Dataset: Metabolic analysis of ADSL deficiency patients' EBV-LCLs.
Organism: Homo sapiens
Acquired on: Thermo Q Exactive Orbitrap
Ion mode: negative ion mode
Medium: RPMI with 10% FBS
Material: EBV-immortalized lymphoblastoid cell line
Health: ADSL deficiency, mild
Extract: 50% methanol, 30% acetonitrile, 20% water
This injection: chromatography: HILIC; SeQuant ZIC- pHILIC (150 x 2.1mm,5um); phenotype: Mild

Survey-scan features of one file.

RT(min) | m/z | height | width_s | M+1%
18.05 | 334.960 | 8.2e4 | 13 | -
18.07 | 654.789 | 6.8e5 | 10 | -
18.07 | 468.856 | 6.8e5 | 15 | -
18.07 | 293.920 | 6.8e5 | 18 | -
18.07 | 632.792 | 6.4e5 | 11 | -
18.07 | 227.948 | 5.4e5 | 18 | -
18.07 | 546.851 | 4.0e5 | 13 | -
18.07 | 771.744 | 4.0e5 | 9 | -
18.07 | 621.815 | 3.4e5 | 14 | -
18.07 | 495.842 | 2.8e5 | 11 | -
18.07 | 184.976 | 2.7e5 | 14 | -
18.07 | 574.821 | 2.6e5 | 11 | -
18.07 | 696.780 | 2.6e5 | 10 | -
18.07 | 705.797 | 2.4e5 | 5 | -
18.07 | 508.850 | 2.2e5 | 5 | -
18.07 | 643.798 | 2.2e5 | 8 | -
18.07 | 666.282 | 1.7e5 | 10 | -
18.07 | 115.001 | 1.6e5 | 18 | -
18.07 | 199.955 | 1.2e5 | 23 | -
18.07 | 864.718 | 1.0e5 | 10 | -
18.07 | 363.887 | 9.8e4 | 9 | -
18.07 | 158.989 | 7.4e4 | 9 | -
18.07 | 100.220 | 6.8e4 | 11 | -
18.07 | 74.962 | 6.8e4 | 10 | -
18.09 | 303.910 | 7.0e5 | 8 | -
18.09 | 359.892 | 5.6e5 | 14 | -
18.09 | 526.844 | 5.2e5 | 10 | -
18.09 | 537.834 | 4.1e5 | 10 | -
18.09 | 399.884 | 3.9e5 | 15 | -
18.09 | 147.963 | 3.9e5 | 21 | -
18.09 | 515.851 | 3.8e5 | 10 | -
18.09 | 416.900 | 3.7e5 | 14 | -
18.09 | 579.810 | 3.6e5 | 13 | -
18.09 | 82.974 | 2.7e5 | 13 | -
18.09 | 100.002 | 2.7e5 | 10 | -
18.09 | 758.754 | 2.6e5 | 13 | -
18.09 | 376.867 | 2.5e5 | 10 | -
18.09 | 504.861 | 2.4e5 | 9 | -
18.09 | 663.806 | 2.4e5 | 9 | -
18.09 | 630.834 | 2.4e5 | 15 | -
